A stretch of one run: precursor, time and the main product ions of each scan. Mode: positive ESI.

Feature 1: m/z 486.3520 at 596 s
90.9708 9; 213.2125 11; 216.9160 9; 265.0910 10; 282.9536 12; 317.1035 10; 348.9848 10; 352.9005 11
440.9016 10; 445.1028 10; 450.3368 12; 483.3587 10; 484.2385 9; 486.3524 100

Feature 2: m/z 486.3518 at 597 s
134.9951 12; 148.9796 15; 227.1995 11; 265.1523 12; 324.1049 15; 354.2797 16; 371.1711 11; 421.1045 15
445.3375 12; 452.3869 14; 483.5770 11; 484.2554 12; 484.3781 12; 486.3521 100

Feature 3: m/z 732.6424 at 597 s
226.9467 22; 270.9793 26; 692.4299 12; 698.4865 39; 698.9756 25; 699.4858 25; 715.1783 12; 729.0073 15
729.5001 14; 730.2273 13; 730.4170 12; 730.4822 29; 730.9813 30; 732.6420 100

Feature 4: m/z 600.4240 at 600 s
133.0804 8; 151.9799 7; 176.0645 6; 226.9475 6; 357.7754 8; 430.9102 10; 464.9221 6; 487.3213 7
510.4152 6; 567.4602 6; 569.3676 7; 597.3729 7; 598.3971 6; 600.4157 100

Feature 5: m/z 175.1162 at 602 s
111.0977 47; 113.0634 51; 115.0827 43; 119.0988 22; 154.9827 32; 158.0000 43; 159.0826 40; 173.0750 47
175.1163 100

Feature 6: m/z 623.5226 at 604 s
258.8974 23; 264.2013 28; 289.1641 27; 294.2283 22; 294.8192 23; 311.2825 26; 413.2934 23; 489.3327 36
523.9395 24; 590.5178 37; 619.9443 30; 620.1573 33; 621.5381 39; 623.5222 100

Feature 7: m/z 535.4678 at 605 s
212.1333 29; 222.8864 26; 260.8865 30; 270.9724 39; 284.3383 30; 372.9612 27; 373.3494 31; 446.8730 31
471.4416 26; 512.3206 36; 514.6655 31; 532.3729 35; 533.4846 25; 535.4711 100

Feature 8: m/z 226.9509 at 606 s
75.9740 54; 90.9725 42; 117.9828 50; 120.8513 37; 158.9645 100; 168.0741 51; 182.0881 58; 183.0827 47
184.1671 27; 185.1053 47; 185.1867 38; 202.1542 54; 212.0367 37

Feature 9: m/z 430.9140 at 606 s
153.0882 22; 158.9620 8; 226.9491 100; 227.9525 22; 228.9544 22; 293.1664 19; 301.2941 25; 319.9085 18
397.0016 22; 429.1008 22; 429.2707 19; 429.3165 22

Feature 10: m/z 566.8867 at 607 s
158.9588 36; 161.0211 35; 201.2215 31; 226.9454 53; 302.9475 31; 313.1004 37; 362.9293 35; 378.2162 29
430.9121 100; 430.9595 37; 461.2674 29; 474.9157 31; 498.8963 62; 564.4913 45

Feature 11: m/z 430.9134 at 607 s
158.9609 20; 216.0580 9; 226.8938 15; 226.9486 100; 227.9529 10; 227.9863 9; 294.9312 14; 311.1918 15
362.9249 9; 364.1505 11; 387.0926 13; 427.7342 9; 428.4383 10; 429.3369 12

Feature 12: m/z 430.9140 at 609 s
90.9765 18; 92.0426 8; 132.0632 12; 158.9702 14; 219.9866 9; 226.9504 100; 227.9449 17; 340.0459 14
362.9475 10; 365.1194 12; 387.2883 9; 428.3846 11; 428.9120 5; 429.3284 13

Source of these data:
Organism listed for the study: Homo sapiens
Mass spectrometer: maXis
Dataset: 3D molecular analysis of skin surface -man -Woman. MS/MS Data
